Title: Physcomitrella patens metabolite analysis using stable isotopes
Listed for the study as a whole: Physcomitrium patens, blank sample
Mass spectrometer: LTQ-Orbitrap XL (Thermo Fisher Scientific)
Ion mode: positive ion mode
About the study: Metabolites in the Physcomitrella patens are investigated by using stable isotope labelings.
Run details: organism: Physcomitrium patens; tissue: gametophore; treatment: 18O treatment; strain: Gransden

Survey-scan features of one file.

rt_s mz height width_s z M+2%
348 266.135 4.5e4 5 - -
348 253.103 3.9e4 7 - -
348 465.139 3.8e4 7 - -
348 656.110 2.3e4 7 - -
348 389.095 2.0e4 19 - -
348 396.950 1.7e4 10 - -
348 643.196 1.6e4 8 - -
348 147.049 1.6e4 10 - -
349 250.140 1.2e5 7 - -
349 380.095 8.6e4 7 - -
349 405.009 6.7e4 12 - -
349 404.179 6.3e4 7 - -
349 356.087 4.9e4 8 - -
349 282.118 4.0e4 10 - -
349 306.058 3.8e4 7 - -
349 336.096 3.2e4 8 - -
349 319.069 3.1e4 8 - -
349 573.122 2.6e4 7 - -
349 584.089 2.6e4 12 - -
349 333.069 1.8e4 10 - -
349 253.092 1.7e4 12 - -
349 567.062 1.6e4 12 - -
349 261.144 1.4e4 10 - -
351 459.150 1.1e5 7 - -
351 187.000 1.0e5 15 - -
351 361.173 8.6e4 7 - -
351 296.066 7.6e4 8 - -
351 366.116 6.7e4 7 - -
351 394.043 5.1e4 7 - -
351 515.213 4.9e4 7 - -
351 104.073 3.5e4 8 - -
351 252.108 2.2e4 8 - -
351 503.172 1.9e4 7 - -
351 258.129 1.8e4 7 - -
351 392.096 1.8e4 7 - -
351 422.132 1.7e4 7 - -
351 285.917 1.4e4 8 - -
353 148.080 1.4e5 8 - -
353 503.140 1.1e5 7 - -
353 251.124 1.0e5 7 - -
353 294.130 8.6e4 7 - -
353 466.122 3.1e4 7 - -
353 285.014 2.7e4 7 - -
353 267.119 2.7e4 7 - -
353 212.022 2.1e4 10 - -
353 351.078 1.9e4 13 - -
353 644.180 1.6e4 7 - -
354 393.081 8.9e4 7 - -
354 258.104 7.6e4 8 1 -
354 258.116 7.2e4 12 - -
354 148.052 5.4e4 8 - -
354 148.053 4.9e4 12 - -
354 405.163 4.8e4 8 - -
354 714.115 4.7e4 8 - -
354 284.134 4.6e4 7 - -
354 300.129 4.0e4 8 - -
354 408.090 4.0e4 10 - -
354 710.235 3.9e4 7 - -
354 420.163 3.7e4 8 - -
354 359.075 3.6e4 8 - -
354 755.142 3.6e4 7 - -
354 608.089 3.5e4 12 - -
354 113.000 3.5e4 10 - -
354 186.016 3.5e4 8 - -
354 327.140 2.5e4 7 - -
354 494.347 2.3e4 10 - -
354 339.092 2.2e4 12 - -
354 357.250 2.1e4 8 - -
354 498.131 2.1e4 10 - -
354 361.080 1.7e4 7 - -
354 578.771 1.7e4 29 - -
354 419.975 1.4e4 8 - -
354 455.079 1.4e4 8 - -
356 556.164 7.9e4 8 - -
356 409.111 7.2e4 13 - -
356 334.053 6.4e4 8 - -
356 129.581 5.7e4 5 - -
356 149.057 5.5e4 8 - -
356 134.081 5.4e4 12 - -
356 506.172 4.8e4 8 1 -
356 159.025 4.6e4 18 - -
356 374.129 3.9e4 10 - -
356 479.012 3.7e4 7 - -
356 483.069 3.1e4 12 - -
356 323.156 2.9e4 7 - -
356 426.101 2.8e4 7 - -
356 258.097 2.3e4 8 - -
356 270.967 2.2e4 8 - -
356 519.206 2.0e4 7 - -
356 148.270 1.9e4 12 - -
356 262.109 1.8e4 8 - -
356 331.959 1.8e4 12 - -
356 188.653 1.7e4 34 - -
356 240.054 1.7e4 10 - -
356 321.014 1.6e4 14 - -
356 580.208 1.6e4 14 - -
356 570.143 1.4e4 7 - -
356 248.088 1.4e4 13 - -
358 148.055 1.2e5 8 - -
358 148.065 1.2e5 8 - -
